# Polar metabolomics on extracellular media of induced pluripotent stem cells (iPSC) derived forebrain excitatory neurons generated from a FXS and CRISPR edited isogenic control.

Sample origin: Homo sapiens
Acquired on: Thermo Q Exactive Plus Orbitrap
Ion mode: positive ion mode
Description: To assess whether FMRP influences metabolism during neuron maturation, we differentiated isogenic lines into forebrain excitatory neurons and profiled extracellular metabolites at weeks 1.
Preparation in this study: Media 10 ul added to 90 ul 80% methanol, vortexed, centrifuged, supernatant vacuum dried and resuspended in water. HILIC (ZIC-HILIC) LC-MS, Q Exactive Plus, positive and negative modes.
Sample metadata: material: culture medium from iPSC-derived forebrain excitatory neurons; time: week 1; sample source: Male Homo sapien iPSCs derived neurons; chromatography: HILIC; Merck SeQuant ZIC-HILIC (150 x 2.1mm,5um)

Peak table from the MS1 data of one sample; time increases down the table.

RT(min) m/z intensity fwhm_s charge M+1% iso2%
8.67 163.133 4.6e4 14 - - -
8.69 347.156 1.4e5 13 - - -
8.69 492.130 9.2e4 10 - - -
8.69 210.072 6.8e4 25 - - -
8.69 199.986 6.3e4 35 - - -
8.69 112.112 5.1e4 109 - - -
8.69 233.124 4.6e4 7 - - -
8.69 201.160 4.5e4 10 - - -
8.69 232.118 4.1e4 9 - - -
8.72 87.045 8.8e4 14 - - -
8.72 220.040 7.9e4 25 - - -
8.72 156.015 7.0e4 23 - - -
8.72 94.066 5.4e4 43 - - -
8.72 133.101 5.1e4 16 - - -
8.72 234.054 3.9e4 14 - - -
8.72 191.093 3.4e4 12 - - -
8.74 111.069 2.6e5 10 - - -
8.74 398.045 8.3e4 17 - - -
8.74 287.028 6.5e4 20 - - -
8.74 139.988 6.4e4 51 - - -
8.74 156.091 6.2e4 23 - - -
8.74 353.207 3.5e4 9 - - -
8.74 427.154 3.3e4 17 - - -
8.74 156.980 2.9e4 12 - - -
8.76 317.039 2.6e5 16 - - -
8.76 255.044 2.5e5 16 1 20 -
8.76 110.075 1.5e5 22 - - -
8.76 339.021 1.3e5 20 - - -
8.76 158.084 1.1e5 20 - - -
8.76 232.040 9.7e4 38 - - -
8.76 162.102 6.4e4 23 - - -
8.76 368.168 6.0e4 14 - - -
8.76 110.057 6.0e4 12 - - -
8.76 110.076 5.7e4 54 - - -
8.76 170.129 5.7e4 74 - - -
8.76 184.060 5.5e4 29 - - -
8.76 175.098 5.3e4 35 - - -
8.76 88.078 5.0e4 13 - - -
8.76 405.199 4.7e4 57 - - -
8.76 178.063 4.5e4 13 - - -
8.79 233.062 3.6e5 13 - - -
8.79 290.066 1.9e5 14 - - -
8.79 180.062 8.8e4 25 - - -
8.79 219.029 7.6e4 14 - - -
8.79 267.012 6.6e4 10 - - -
8.79 203.114 6.2e4 10 - - -
8.79 138.091 5.4e4 91 - - -
8.79 376.051 5.1e4 10 - - -
8.79 274.088 4.9e4 14 - - -
8.79 260.074 4.7e4 14 - - -
8.79 600.283 4.5e4 38 - - -
8.81 156.070 5.2e5 26 - - -
8.81 111.069 2.5e5 12 - - -
8.81 76.040 1.9e5 14 - - -
8.81 110.068 1.8e5 23 - - -
8.81 249.039 1.8e5 14 - - -
8.81 361.101 1.5e5 14 - - -
8.81 212.084 7.1e4 19 - - -
8.81 288.994 5.6e4 13 - - -
8.81 411.128 4.9e4 16 - - -
8.81 364.121 4.9e4 9 - - -
8.81 263.146 4.8e4 22 - - -
8.81 655.052 4.7e4 6 - - -
8.81 173.041 4.4e4 10 - - -
8.81 509.093 3.9e4 12 - - -
8.84 156.071 4.6e5 22 - - -
8.84 367.164 3.3e5 19 - - -
8.84 277.038 1.6e5 17 - - -
8.84 260.055 1.3e5 13 - - -
8.84 382.068 1.2e5 14 - - -
8.84 88.058 1.2e5 12 - - -
8.84 338.104 1.1e5 12 - - -
8.84 214.067 1.1e5 17 - - -
8.84 156.096 1.1e5 12 - - -
8.84 203.051 9.8e4 17 - - -
8.84 244.078 8.1e4 17 - - -
8.84 360.086 6.4e4 10 - - -
8.84 341.016 6.3e4 17 - - -
8.84 516.073 5.9e4 16 - - -
8.84 404.062 5.5e4 9 - - -
8.84 257.041 5.4e4 9 - - -
8.84 235.059 4.9e4 10 - - -
8.84 179.093 4.3e4 33 - - -
8.84 444.064 4.1e4 7 - - -
8.84 173.129 3.7e4 22 - - -
8.86 153.077 4.3e5 13 - - -
8.86 148.060 2.8e5 12 - - -
8.86 271.021 2.6e5 17 - - -
8.86 159.076 2.1e5 6 - - -
8.86 135.067 1.8e5 13 - - -
8.86 118.091 1.1e5 10 - - -
8.86 319.034 1.1e5 16 - - -
8.86 423.183 6.3e4 13 - - -
8.86 212.087 5.0e4 19 - - -
8.86 236.081 4.4e4 14 - - -
8.86 225.033 4.3e4 16 - - -
8.86 164.070 3.8e4 20 - - -
8.86 111.078 3.6e4 12 - - -
8.86 168.065 3.2e4 30 - - -
8.86 110.109 2.9e4 12 - - -
